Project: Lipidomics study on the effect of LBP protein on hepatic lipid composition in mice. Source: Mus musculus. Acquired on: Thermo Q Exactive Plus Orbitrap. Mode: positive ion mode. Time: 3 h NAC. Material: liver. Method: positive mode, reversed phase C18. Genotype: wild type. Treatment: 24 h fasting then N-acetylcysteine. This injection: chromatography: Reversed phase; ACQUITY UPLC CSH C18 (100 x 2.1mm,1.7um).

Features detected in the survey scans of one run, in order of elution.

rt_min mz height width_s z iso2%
8.07 732.545 8.1e5 7 - -
8.07 652.494 7.8e5 5 - -
8.09 890.573 1.1e7 7 1 20
8.09 1238.841 4.3e6 4 1 -
8.09 820.524 2.2e6 12 1 52
8.09 716.513 1.5e6 11 - -
8.11 882.599 1.0e7 6 1 23
8.11 826.594 8.7e6 10 1 -
8.11 814.536 2.3e6 7 1 -
8.11 662.449 1.5e6 5 - -
8.11 663.453 1.4e6 8 - -
8.11 898.783 1.2e6 11 - -
8.11 902.813 8.8e5 8 - -
8.11 746.513 7.3e5 8 - -
8.13 339.289 1.1e7 7 1 -
8.13 816.588 1.1e7 5 1 -
8.13 792.576 9.3e6 6 1 -
8.13 740.558 4.8e6 7 1 -
8.13 775.547 4.6e6 7 1 -
8.13 1546.079 3.0e6 8 1 41
8.13 786.501 2.1e6 6 1 -
8.13 1528.034 2.0e6 5 1 -
8.13 623.504 1.7e6 7 1 -
8.13 274.273 8.4e5 7 - -
8.13 877.803 8.0e5 5 - -
8.13 742.536 6.3e5 5 - -
8.15 1400.823 1.9e6 6 1 -
8.17 776.520 9.5e6 8 1 -
8.17 1520.066 6.4e6 6 1 44
8.17 858.599 3.2e6 6 1 -
8.17 822.598 3.2e6 7 1 -
8.17 597.487 1.5e6 5 - -
8.17 611.540 1.1e6 6 - -
8.19 1538.113 8.2e6 6 1 49
8.19 1494.051 6.8e6 5 1 43
8.19 790.531 5.6e6 7 1 -
8.19 704.578 5.2e6 5 1 -
8.19 715.509 5.2e6 12 - -
8.19 1536.096 2.4e6 5 - -
8.19 627.535 2.2e6 6 - -
8.19 750.563 2.1e6 5 - -
8.19 871.568 1.5e6 6 - -
8.19 1024.679 1.2e6 5 - -
8.21 766.572 3.7e6 7 1 -
8.21 810.525 2.0e6 20 - -
8.21 820.580 1.4e6 5 - -
8.25 834.568 9.3e6 5 1 -
8.25 1550.112 9.0e6 5 1 -
8.25 1588.126 4.6e6 7 - -
8.27 808.661 4.5e6 7 - -
8.31 403.026 3.9e6 8 2 -
8.32 403.277 3.8e6 7 - -
8.32 1615.014 2.2e6 6 - -
8.32 201.769 2.2e6 7 - -
8.32 403.292 2.2e6 7 - -
8.33 301.226 6.1e6 10 - -
8.34 806.427 6.0e6 7 - -
8.34 929.589 2.5e6 3 - -
8.34 202.391 1.6e6 7 - -
8.35 780.554 6.3e6 15 1 -
8.35 1546.083 6.2e6 4 1 64
8.35 772.525 3.5e6 3 - -
8.35 714.505 5.5e6 3 1 -
8.36 928.586 5.5e6 3 - -
8.36 651.535 2.8e6 3 - -
8.36 301.230 6.0e6 22 - -
8.37 897.568 7.0e6 7 1 -
8.38 1406.140 8.0e6 6 1 44
8.42 1602.141 3.0e6 7 1 -
8.42 707.582 2.0e6 9 - -
8.42 409.782 1.9e6 5 - -
8.43 208.149 1.0e7 7 2 -
8.43 1512.094 9.2e6 5 1 60
8.43 208.393 7.9e6 7 - -
8.43 208.399 5.0e6 7 - -
8.43 409.531 1.8e6 6 - -
8.45 776.576 7.3e6 5 1 -
8.45 369.350 6.4e6 14 1 -
8.45 862.623 4.2e6 7 1 45
8.45 1576.126 3.3e6 14 1 -
8.45 865.622 1.8e6 7 - -
8.47 584.560 5.4e6 7 - -
8.47 844.521 4.8e6 10 1 -
8.47 728.519 3.9e6 7 - -
8.47 870.540 2.6e6 6 1 -
8.47 850.605 2.0e6 8 - -
8.47 791.537 1.6e6 7 - -
8.47 1636.119 1.4e6 6 - -
8.51 520.508 8.1e6 13 1 -
8.51 1624.130 6.5e6 5 - -
8.51 738.646 5.4e6 6 1 -
8.51 648.519 4.1e6 6 - -
8.51 752.522 3.4e6 8 - -
8.51 1626.139 3.0e6 6 - -
8.51 900.797 2.3e6 6 - -
8.51 383.330 2.2e6 10 - -
8.51 902.813 1.6e6 4 - -
8.53 814.535 8.6e6 6 1 -
8.53 754.534 6.0e6 4 1 -
8.53 536.164 4.2e6 5 1 -
